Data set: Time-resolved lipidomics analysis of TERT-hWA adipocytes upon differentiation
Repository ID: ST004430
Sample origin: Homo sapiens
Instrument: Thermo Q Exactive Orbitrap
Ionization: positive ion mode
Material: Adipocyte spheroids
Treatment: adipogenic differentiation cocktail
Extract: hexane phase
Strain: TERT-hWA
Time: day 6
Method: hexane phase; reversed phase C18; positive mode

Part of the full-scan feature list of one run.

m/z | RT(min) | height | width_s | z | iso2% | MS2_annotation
300.2019 | 0.76 | 1.5e7 | 8 | 1 | - | C12H26O7 [M+NH4]+
344.2280 | 0.76 | 9.5e6 | 8 | 1 | - | C14H30O8 [M+NH4]+
256.1757 | 0.76 | 8.5e6 | 8 | 1 | 1 | C10H22O6 [M+NH4]+
283.1754 | 0.76 | 5.4e6 | 8 | 1 | - |
388.2544 | 0.76 | 5.3e6 | 8 | 1 | - |
432.2808 | 0.76 | 3.5e6 | 8 | 1 | - |
261.1120 | 0.76 | 2.7e6 | 8 | - | - |
476.3070 | 0.76 | 2.4e6 | 8 | - | - |
520.3332 | 0.76 | 1.5e6 | 8 | - | - | C22H50NO12+
314.1812 | 0.76 | 1.2e6 | 8 | - | - |
328.2133 | 0.76 | 1.1e6 | 8 | - | - |
402.2338 | 0.76 | 1.0e6 | 8 | 1 | - |
327.2016 | 0.76 | 8.9e5 | 8 | - | - | C14H30O8 [M+H]+
564.3596 | 0.76 | 7.9e5 | 8 | - | - | C24H50O13 [M+NH4]+
446.2603 | 0.76 | 7.7e5 | 8 | - | - |
270.1550 | 0.76 | 4.3e5 | 8 | - | - |
318.1526 | 0.81 | 1.0e7 | 8 | 1 | - |
284.2070 | 0.81 | 3.8e6 | 11 | 1 | - |
328.1969 | 0.81 | 3.6e6 | 8 | - | - | C13H30NO8+
284.1708 | 0.81 | 3.3e6 | 8 | - | - |
314.2176 | 0.81 | 3.2e6 | 8 | - | - |
270.1914 | 0.81 | 2.5e6 | 8 | - | - |
267.1442 | 0.81 | 2.4e6 | 8 | - | - | C11H23O7+
358.2436 | 0.81 | 1.9e6 | 8 | - | - |
284.1876 | 0.81 | 1.3e6 | 11 | - | - |
402.2703 | 0.81 | 1.3e6 | 8 | - | - |
328.2332 | 0.81 | 1.3e6 | 11 | - | - |
298.1864 | 0.81 | 1.3e6 | 13 | - | - | C12H28NO7+
372.2230 | 0.81 | 9.3e5 | 8 | - | - |
254.1602 | 0.81 | 7.6e5 | 11 | - | - |
446.2965 | 0.81 | 5.9e5 | 8 | - | - |
430.9145 | 0.81 | 5.5e5 | 13 | 1 | - |
372.2594 | 0.81 | 4.3e5 | 11 | - | - |
283.1911 | 0.81 | 3.7e5 | 13 | - | - |
430.2654 | 0.81 | 3.7e5 | 11 | - | - |
498.9020 | 0.81 | 3.4e5 | 13 | - | - |
256.1568 | 0.81 | 3.2e5 | 8 | - | - |
298.2036 | 0.81 | 2.9e5 | 8 | - | - |
264.1445 | 0.85 | 6.1e6 | 8 | - | - | C11H22NO6+
272.1108 | 0.85 | 4.1e6 | 8 | 1 | - |
